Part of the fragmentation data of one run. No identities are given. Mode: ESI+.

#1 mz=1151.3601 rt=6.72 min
184.0723;7 723.4955;6 760.5825;81 782.5652;100 783.5646;6 1151.3611;22

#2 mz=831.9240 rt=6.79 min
184.0725;61 185.0745;4 627.5309;4 649.5181;25 773.5082;26 786.5991;98
787.6177;5 808.5640;7 810.5984;98 811.5996;100 812.6012;17

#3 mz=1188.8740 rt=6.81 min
749.4921;5 750.5291;5 758.5742;6 760.5843;14 770.6353;4 780.5579;6
781.5522;4 782.5563;23 782.5842;15 783.5624;21 786.5897;29 787.5932;18
787.6271;5 808.5844;68 809.5923;26 810.5960;32 811.5799;9 832.5798;17
833.5642;7 834.5577;5 836.6052;10 1188.8615;100

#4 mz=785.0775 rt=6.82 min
184.0731;100 185.0737;10 760.5892;14 761.5980;11 782.5724;13 783.5621;7

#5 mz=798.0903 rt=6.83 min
184.0730;40 625.5175;10 626.5232;8 749.5078;12 750.5099;8 786.5989;100
787.5990;92 798.0929;17

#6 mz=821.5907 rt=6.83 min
184.0730;26 649.5161;12 773.5066;13 808.5875;4 809.5961;4 810.5983;100
811.5968;7

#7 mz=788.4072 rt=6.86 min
125.0002;7 184.0732;100 185.0759;49 186.0777;25 786.0897;12

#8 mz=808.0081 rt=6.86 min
184.0725;51 185.0763;5 603.5363;6 625.5131;25 749.5097;38 786.5984;74
787.6044;100 788.6049;30

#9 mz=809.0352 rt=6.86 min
146.9805;11 184.0729;65 603.5332;23 604.5408;7 625.5143;88 626.5184;16
749.5056;100 750.5063;28 786.6031;35 787.6021;33 788.6015;29 789.6052;19

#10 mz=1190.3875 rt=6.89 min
184.0720;5 749.5059;7 786.5989;76 808.5801;100 809.5853;6 1190.3857;24

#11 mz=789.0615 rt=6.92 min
124.9999;4 184.0733;100 185.0761;31 186.0779;13 786.0913;4

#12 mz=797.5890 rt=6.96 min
184.0730;60 185.0757;5 592.5396;7 607.5652;4 608.5654;43 614.5217;21
625.5143;6 628.5339;6 738.5117;32 749.5116;12 786.5993;100

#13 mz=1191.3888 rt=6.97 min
184.0734;5 749.4867;6 774.5854;9 774.6169;5 775.6097;7 782.5767;4
784.5734;4 786.6010;41 787.6005;31 788.5880;4 788.6258;4 796.5754;13
797.5748;5 808.5726;40 809.5840;36 810.5876;18 812.6247;9 832.5871;4
834.6033;13 836.6323;4 1173.3170;6 1191.3763;100

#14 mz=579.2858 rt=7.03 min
301.1410;100 579.2897;19

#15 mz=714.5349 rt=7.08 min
133.1058;5 311.2589;4 313.2699;4 337.2731;48 378.2761;22 427.3289;5
441.3198;38 469.3794;4 551.5038;100 573.4939;4 573.5272;19

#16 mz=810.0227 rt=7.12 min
146.9825;5 184.0729;72 601.5199;9 602.5231;4 626.5208;6 651.5355;12
652.5349;5 725.5090;13 726.5099;6 750.5180;10 762.6055;11 763.5990;12
775.5273;11 776.5206;6 784.5856;100 785.5862;64

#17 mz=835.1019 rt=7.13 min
146.9816;11 184.0730;34 491.2531;6 629.5571;17 630.5523;11 651.5280;100
652.5362;65 775.5233;98 776.5222;75 784.5739;8 785.5684;5 812.6089;4
835.0908;34

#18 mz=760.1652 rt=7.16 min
184.0729;100 185.0747;5

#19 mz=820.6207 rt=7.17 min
184.0733;17 762.5997;100 820.6274;75

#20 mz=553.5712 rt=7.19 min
252.2684;11 253.2718;10 264.2683;75 265.2716;77 282.2792;15 283.2826;17
505.5174;11 517.5176;33 535.5268;100

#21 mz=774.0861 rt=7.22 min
184.0726;100 185.0758;16 725.4969;6 762.6008;40 763.6081;42 774.0886;20

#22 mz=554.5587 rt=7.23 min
264.2681;20 265.2715;33 266.2752;18 283.2828;4 518.5189;10 536.5309;100

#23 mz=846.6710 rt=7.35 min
184.0728;12 788.6160;100

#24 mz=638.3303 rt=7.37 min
335.1779;5 453.1189;5 509.1871;20 565.2494;12 621.3132;100 638.3342;26

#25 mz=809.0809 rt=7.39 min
124.9971;7 184.0723;100 185.0751;12 579.5311;13 580.5389;16 624.5671;16
625.5140;9 625.5490;16 625.5758;19 721.5516;10 748.5475;16 749.5026;15
749.5659;25 750.5144;19 750.5527;11 750.5894;7 780.5313;8 781.5578;28
782.5604;10 784.5801;21 784.6044;7 784.6247;7

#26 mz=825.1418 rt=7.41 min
146.9799;18 184.0735;100 628.5281;11 766.5375;19 777.5485;19 788.6091;16
789.6023;11 789.6443;25 806.6539;16 807.6572;16 810.6024;47 811.6077;75
811.6769;11 812.5848;10 812.6115;17 812.6480;17 813.6162;19 814.6237;56
814.6584;13 815.6513;15 816.6306;19 821.6570;14

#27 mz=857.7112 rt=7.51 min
184.0730;12 799.6624;100 857.7104;28

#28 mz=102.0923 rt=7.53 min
60.0467;100 60.0831;28 102.0918;37

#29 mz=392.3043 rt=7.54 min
149.0231;100 150.0263;51 167.0335;13 168.0359;7 279.1570;4 280.1620;10

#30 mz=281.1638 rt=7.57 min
122.0331;4 149.0223;54 150.0254;74 151.0277;100 206.0866;8 207.0925;19
281.1635;24

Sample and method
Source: Mus musculus
Study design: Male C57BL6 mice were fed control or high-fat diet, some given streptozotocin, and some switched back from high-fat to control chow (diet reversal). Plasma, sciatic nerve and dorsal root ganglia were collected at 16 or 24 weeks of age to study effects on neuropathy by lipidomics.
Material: plasma
Time: 24 weeks of age
Treatment: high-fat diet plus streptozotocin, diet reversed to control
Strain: C57BL/6
Dataset: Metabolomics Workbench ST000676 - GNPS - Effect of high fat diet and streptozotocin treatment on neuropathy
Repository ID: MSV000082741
